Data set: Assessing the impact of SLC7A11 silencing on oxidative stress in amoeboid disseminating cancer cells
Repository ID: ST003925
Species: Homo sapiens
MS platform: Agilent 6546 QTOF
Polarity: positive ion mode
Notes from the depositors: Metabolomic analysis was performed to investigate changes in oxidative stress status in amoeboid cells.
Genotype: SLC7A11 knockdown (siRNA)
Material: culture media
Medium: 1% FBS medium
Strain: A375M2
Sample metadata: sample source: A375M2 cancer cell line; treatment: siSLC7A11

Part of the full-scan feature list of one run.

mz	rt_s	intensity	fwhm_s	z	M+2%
966.308	646	1.4e4	5	1	-
325.121	646	1.3e4	7	-	-
317.085	646	1.3e4	6	-	-
1113.481	646	1.3e4	4	1	-
950.340	646	1.3e4	6	1	-
672.220	646	1.2e4	6	1	-
341.099	646	1.1e4	4	-	-
455.079	646	1.1e4	7	-	-
425.155	646	1.0e4	6	-	-
688.187	646	9.4e3	6	1	-
211.386	646	9.2e3	5	-	-
647.018	646	8.9e3	6	-	-
1108.475	646	8.6e3	4	-	-
842.167	646	8.3e3	6	1	-
101.070	646	8.2e3	6	-	-
156.092	646	7.5e3	6	-	-
944.326	646	6.8e3	5	-	-
650.229	646	6.4e3	4	-	-
341.117	647	3.6e4	11	1	-
212.035	647	2.3e4	11	-	-
110.974	647	1.6e4	7	-	-
141.065	647	1.5e4	7	-	-
649.147	647	1.3e4	5	-	-
383.167	647	1.3e4	6	-	-
655.163	647	1.2e4	5	1	-
296.157	647	1.2e4	7	-	-
825.109	647	1.2e4	5	-	-
165.062	647	9.0e3	7	-	-
206.050	647	8.5e3	9	-	-
905.286	647	8.5e3	4	-	-
138.090	647	8.0e3	6	-	-
232.042	647	7.7e3	11	-	-
633.183	647	7.4e3	4	-	-
251.100	647	6.6e3	7	-	-
265.114	647	6.2e3	8	-	-
677.145	647	6.1e3	4	-	-
261.019	648	2.0e4	7	-	-
198.951	648	2.0e4	24	-	-
113.004	648	2.0e4	11	-	-
231.049	648	1.8e4	11	-	-
274.095	648	1.7e4	7	1	-
257.093	648	1.0e4	6	-	-
374.167	648	7.5e3	8	-	-
940.081	648	6.9e3	5	-	-
633.173	648	6.5e3	5	-	-
273.088	649	3.9e4	7	-	-
377.042	649	2.7e4	6	1	-
393.007	649	2.4e4	6	-	-
348.234	649	2.1e4	5	-	-
399.024	649	2.0e4	6	-	-
1084.056	649	1.5e4	4	2	-
867.447	649	1.2e4	6	-	-
1083.804	649	1.0e4	4	2	-
867.645	649	1.0e4	4	-	-
568.969	649	9.8e3	5	-	-
265.102	649	9.2e3	10	-	-
374.033	649	8.6e3	4	-	-
764.118	649	8.2e3	6	1	-
189.018	649	7.4e3	4	-	-
867.839	649	7.1e3	4	-	-
181.063	649	6.4e3	5	-	-
116.069	649	6.2e3	10	-	-
197.058	649	6.1e3	6	-	-
396.099	650	4.3e4	13	-	-
197.007	650	4.1e4	5	2	-
396.149	650	2.5e4	7	1	-
789.240	650	9.3e3	4	-	-
100.020	650	8.8e3	13	-	-
583.168	650	6.0e3	6	-	-
119.918	650	5.9e3	4	-	-
260.183	651	2.5e4	4	-	-
688.233	651	8.0e3	4	-	-
456.175	656	1.4e4	5	-	-
478.157	656	9.2e3	4	-	-
701.487	657	1.3e4	5	-	-
296.157	657	1.3e4	5	-	-
112.111	658	2.0e4	6	-	-
113.070	658	1.9e4	7	-	-
183.147	658	1.9e4	7	-	-
169.131	658	1.7e4	6	-	-
229.152	658	1.3e4	5	-	-
551.233	658	1.1e4	4	-	-
183.110	658	1.1e4	5	-	-
471.055	658	7.6e3	5	-	-
138.089	658	7.6e3	5	-	-
158.115	658	6.7e3	5	-	-
301.110	659	4.6e4	5	-	-
125.069	659	1.3e4	7	-	-
141.064	659	8.0e3	5	-	-
295.093	659	7.9e3	4	-	-
532.119	660	1.7e4	9	-	-
416.081	660	1.1e4	5	-	-
170.098	660	1.0e4	8	-	-
383.167	660	7.4e3	4	-	-
348.113	661	1.7e4	5	-	-
158.025	661	1.2e4	6	-	-
113.004	661	1.1e4	5	-	-
169.104	661	9.2e3	8	-	-
201.066	661	9.2e3	13	-	-
454.084	661	7.9e3	7	-	-
